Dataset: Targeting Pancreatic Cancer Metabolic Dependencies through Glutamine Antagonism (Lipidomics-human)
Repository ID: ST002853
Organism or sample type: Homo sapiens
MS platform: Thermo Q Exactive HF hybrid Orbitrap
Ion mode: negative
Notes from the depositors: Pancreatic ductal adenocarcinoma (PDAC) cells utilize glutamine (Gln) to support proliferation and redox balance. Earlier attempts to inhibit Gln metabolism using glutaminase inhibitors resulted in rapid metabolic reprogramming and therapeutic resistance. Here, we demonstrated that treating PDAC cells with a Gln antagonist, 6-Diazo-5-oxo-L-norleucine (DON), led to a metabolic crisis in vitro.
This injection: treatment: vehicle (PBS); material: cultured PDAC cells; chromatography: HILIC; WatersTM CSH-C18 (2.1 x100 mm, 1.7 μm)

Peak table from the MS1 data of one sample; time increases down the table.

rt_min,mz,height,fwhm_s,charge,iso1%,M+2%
6.95,164.0351,7.5e4,8,-,-,-
6.95,121.5135,5.4e4,14,-,-,-
6.95,77.7424,4.3e4,4,-,-,-
6.95,121.4907,3.7e4,10,-,-,-
6.95,249.0480,3.5e4,19,-,-,-
6.95,77.7764,3.4e4,5,-,-,-
6.95,485.9602,3.1e4,16,-,-,-
6.95,243.9945,3.1e4,22,-,-,-
6.95,121.4468,3.0e4,11,-,-,-
6.95,77.7315,2.9e4,7,-,-,-
6.95,121.5346,2.7e4,7,-,-,-
6.95,121.5134,2.5e4,36,-,-,-
6.95,348.0625,2.4e4,19,-,-,-
6.95,245.9914,2.4e4,16,-,-,-
6.97,361.1585,4.7e4,21,-,-,-
6.97,163.0606,3.0e4,7,-,-,-
6.97,88.8244,2.7e4,15,-,-,-
6.97,199.0752,2.5e4,35,-,-,-
6.99,77.7660,4.7e4,11,-,-,-
6.99,192.9970,3.4e4,14,-,-,-
6.99,163.0619,3.2e4,10,-,-,-
6.99,185.0809,2.5e4,21,-,-,-
6.99,77.7440,2.3e4,7,-,-,-
6.99,121.9386,2.3e4,18,-,-,-
6.99,271.9739,2.2e4,12,-,-,-
6.99,115.0196,1.9e4,12,-,-,-
7.01,121.5136,5.8e4,14,-,-,-
7.01,77.7428,4.2e4,11,-,-,-
7.01,77.7654,4.0e4,11,-,-,-
7.01,121.4911,3.6e4,10,-,-,-
7.01,77.7317,2.9e4,6,-,-,-
7.01,485.9668,2.6e4,10,-,-,-
7.01,135.9701,2.4e4,18,-,-,-
7.01,110.0345,1.9e4,18,-,-,-
7.03,186.0443,1.0e5,10,-,-,-
7.03,121.4689,5.9e4,10,-,-,-
7.03,269.9780,5.0e4,14,-,-,-
7.03,77.7769,3.1e4,9,-,-,-
7.03,174.0572,3.0e4,14,-,-,-
7.03,121.5354,2.8e4,10,-,-,-
